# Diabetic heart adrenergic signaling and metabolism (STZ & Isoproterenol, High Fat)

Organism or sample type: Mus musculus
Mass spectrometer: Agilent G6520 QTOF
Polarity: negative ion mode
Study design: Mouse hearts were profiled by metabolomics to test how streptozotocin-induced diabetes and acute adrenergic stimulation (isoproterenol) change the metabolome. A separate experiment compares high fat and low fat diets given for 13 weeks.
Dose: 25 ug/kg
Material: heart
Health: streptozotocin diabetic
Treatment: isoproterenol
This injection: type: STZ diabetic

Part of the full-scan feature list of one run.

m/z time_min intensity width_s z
366.909 19.86 2.5e3 7 -
247.033 19.86 1.9e3 21 -
270.924 19.86 1.6e3 6 -
171.055 19.86 1.5e3 9 -
444.883 19.86 8.7e2 9 -
348.898 19.88 1.2e3 8 -
197.946 19.88 9.2e2 11 -
290.932 19.88 9.1e2 4 -
156.934 19.88 8.4e2 19 -
198.942 19.89 3.3e3 25 -
396.844 19.89 8.9e2 17 -
312.888 19.91 9.7e2 26 -
455.076 19.93 3.4e3 11 1
336.881 19.93 1.5e3 55 -
275.205 19.93 8.6e2 24 -
233.910 19.94 3.2e3 11 -
434.278 19.94 9.7e2 30 -
463.248 19.94 8.3e2 31 -
292.876 19.96 2.4e3 15 -
234.909 19.96 2.3e3 17 -
210.919 19.96 2.0e3 14 -
580.020 19.96 1.4e3 11 -
364.871 19.96 1.3e3 13 -
173.946 19.96 1.2e3 45 -
643.089 19.96 1.1e3 13 -
208.922 19.97 4.4e3 14 -
196.892 19.97 1.5e3 11 -
214.901 19.97 1.5e3 16 -
310.885 19.97 1.4e3 5 -
373.083 19.97 8.6e2 10 -
257.910 20.01 9.4e2 38 -
247.031 20.02 1.0e3 6 -
230.984 20.04 3.2e3 18 -
423.009 20.04 1.6e3 11 -
251.115 20.04 1.5e3 7 -
513.022 20.06 1.4e3 11 1
383.042 20.06 1.2e3 6 -
304.044 20.09 3.4e3 10 -
419.968 20.09 2.8e3 11 -
737.051 20.09 1.3e3 7 -
441.952 20.09 9.5e2 8 -
775.023 20.09 8.4e2 7 -
428.029 20.11 2.9e3 13 -
365.000 20.11 2.3e3 10 1
435.045 20.11 1.8e3 10 1
421.963 20.11 1.5e3 11 -
509.976 20.11 1.3e3 9 -
517.009 20.11 1.1e3 7 -
527.985 20.11 1.0e3 12 -
579.963 20.12 4.5e3 5 1
561.953 20.12 3.3e3 10 1
450.010 20.12 3.3e3 12 1
360.057 20.12 3.2e3 13 -
1062.121 20.12 2.3e3 8 1
425.998 20.12 2.1e3 7 -
653.112 20.12 1.5e3 9 1
359.074 20.12 1.5e3 11 -
390.000 20.12 1.5e3 10 -
1040.139 20.12 1.3e3 8 1
730.089 20.12 1.2e3 10 -
439.031 20.12 1.1e3 8 -
314.948 20.12 9.3e2 9 -
1078.102 20.12 8.4e2 8 1
773.030 20.12 8.2e2 7 -
704.123 20.14 3.8e3 9 1
753.044 20.14 3.1e3 9 1
516.029 20.14 1.7e3 8 -
717.053 20.14 1.6e3 8 1
150.969 20.14 1.6e3 12 -
701.076 20.14 1.5e3 10 1
138.971 20.14 1.3e3 14 -
192.980 20.14 1.3e3 12 -
581.952 20.14 1.2e3 13 -
431.999 20.14 1.1e3 12 -
707.109 20.14 1.1e3 8 -
639.927 20.14 1.0e3 10 1
657.939 20.14 9.6e2 10 -
280.222 20.14 8.8e2 9 -
576.051 20.16 2.6e3 8 1
291.067 20.16 2.0e3 5 -
254.020 20.16 1.2e3 7 -
372.034 20.16 1.2e3 12 -
835.025 20.16 9.6e2 6 -
696.090 20.16 9.2e2 7 -
481.966 20.17 4.4e3 9 1
604.044 20.17 2.5e3 9 1
813.042 20.17 1.8e3 6 -
487.974 20.17 1.5e3 5 -
828.974 20.17 1.2e3 5 -
545.929 20.17 1.1e3 5 -
851.000 20.17 9.9e2 5 -
523.945 20.17 9.8e2 6 -
485.967 20.19 2.0e3 6 -
587.920 20.19 1.2e3 5 -
601.920 20.19 9.3e2 6 -
459.030 20.21 2.9e3 7 -
585.946 20.21 1.9e3 6 -
565.942 20.21 1.3e3 8 -
505.976 20.21 9.9e2 7 -
583.942 20.21 9.4e2 7 -
529.971 20.21 8.6e2 9 -
459.979 20.22 3.9e3 6 -
358.870 20.22 9.4e2 5 -
683.923 20.22 8.7e2 6 -
121.021 20.26 2.1e3 9 -
1033.901 20.27 2.9e3 9 1
165.008 20.27 1.3e3 8 -
134.910 20.29 9.4e2 11 -
78.953 20.31 4.6e3 51 -
436.801 20.31 2.1e3 35 -
214.879 20.31 1.9e3 32 -
158.918 20.31 1.9e3 19 -
175.028 20.32 3.6e3 9 -
330.866 20.34 2.4e3 23 -
452.789 20.34 1.1e3 13 -
456.822 20.34 9.0e2 21 -
232.893 20.36 4.6e3 22 -
96.962 20.36 3.5e3 42 -
352.841 20.36 2.1e3 43 -
178.874 20.36 1.8e3 12 -
220.888 20.36 1.1e3 31 -
340.859 20.36 9.9e2 43 -
336.870 20.37 3.4e3 36 -
1017.933 20.37 2.3e3 32 1
454.806 20.37 1.7e3 29 -
450.815 20.39 1.5e3 48 -
360.859 20.41 1.3e3 24 -
476.799 20.41 1.2e3 8 -
514.758 20.41 1.1e3 30 -
356.835 20.42 3.4e3 40 -
138.922 20.42 8.8e2 24 -
272.993 20.44 2.2e3 8 -
118.943 20.46 2.6e3 52 -
318.860 20.46 1.3e3 39 -
316.863 20.46 1.3e3 20 -
298.853 20.46 1.1e3 36 -
280.897 20.46 1.1e3 7 -
412.852 20.46 9.6e2 11 -
394.828 20.49 2.9e3 32 -
376.823 20.49 1.5e3 35 -
200.935 20.49 1.1e3 28 -
158.923 20.51 1.2e3 16 -
396.835 20.51 1.0e3 43 -
280.894 20.52 1.2e3 12 -
134.914 20.52 1.0e3 31 -
478.799 20.52 9.7e2 38 -
434.808 20.54 2.2e3 13 -
315.865 20.54 1.1e3 29 -
260.897 20.56 1.2e3 59 -
531.251 20.56 9.0e2 32 -
178.876 20.57 1.6e3 25 -
256.895 20.57 8.9e2 10 -
291.015 20.59 9.4e2 16 -
241.131 20.59 8.7e2 12 -
134.886 20.60 1.2e3 52 -
156.926 20.62 2.6e3 53 -
358.864 20.62 1.5e3 26 -
196.893 20.62 1.4e3 9 -
238.888 20.62 1.2e3 44 -
274.864 20.62 1.2e3 5 -
242.984 20.62 1.0e3 10 -
298.857 20.62 9.8e2 25 -
232.898 20.64 3.1e3 8 -
316.862 20.64 1.2e3 20 -
297.856 20.64 9.6e2 37 -
238.892 20.65 9.9e2 6 -
138.926 20.67 9.3e2 8 -
347.032 20.67 9.3e2 17 -
280.891 20.67 8.5e2 8 -
374.829 20.72 4.2e3 39 1
260.993 20.72 2.0e3 5 -
338.870 20.74 1.7e3 61 -
232.903 20.75 3.6e3 4 -
434.802 20.75 2.5e3 15 -
476.805 20.79 1.3e3 34 1
175.937 20.79 9.0e2 34 -
392.842 20.80 1.3e3 41 -
291.015 20.80 1.1e3 11 -
246.977 20.80 1.0e3 11 -
152.918 20.82 1.2e3 20 -
313.875 20.85 1.8e3 19 -
376.830 20.85 9.0e2 11 -
390.850 20.87 2.8e3 26 -
432.804 20.87 2.0e3 27 -
398.835 20.87 1.4e3 26 -
256.890 20.87 1.2e3 10 -
291.067 20.89 2.3e3 27 -
330.882 20.89 2.1e3 12 -
283.252 20.89 1.1e3 9 -
178.879 20.89 9.3e2 10 -
372.839 20.90 4.1e3 26 -
158.926 20.92 1.0e3 10 -
295.865 20.94 1.3e3 18 -
262.991 20.95 3.1e3 36 -
354.832 20.95 1.7e3 32 -
231.978 20.95 1.3e3 11 -
461.254 20.97 9.4e2 24 -
391.851 20.99 8.3e2 22 -
384.951 21.02 1.0e3 12 -
133.004 21.02 9.8e2 27 -
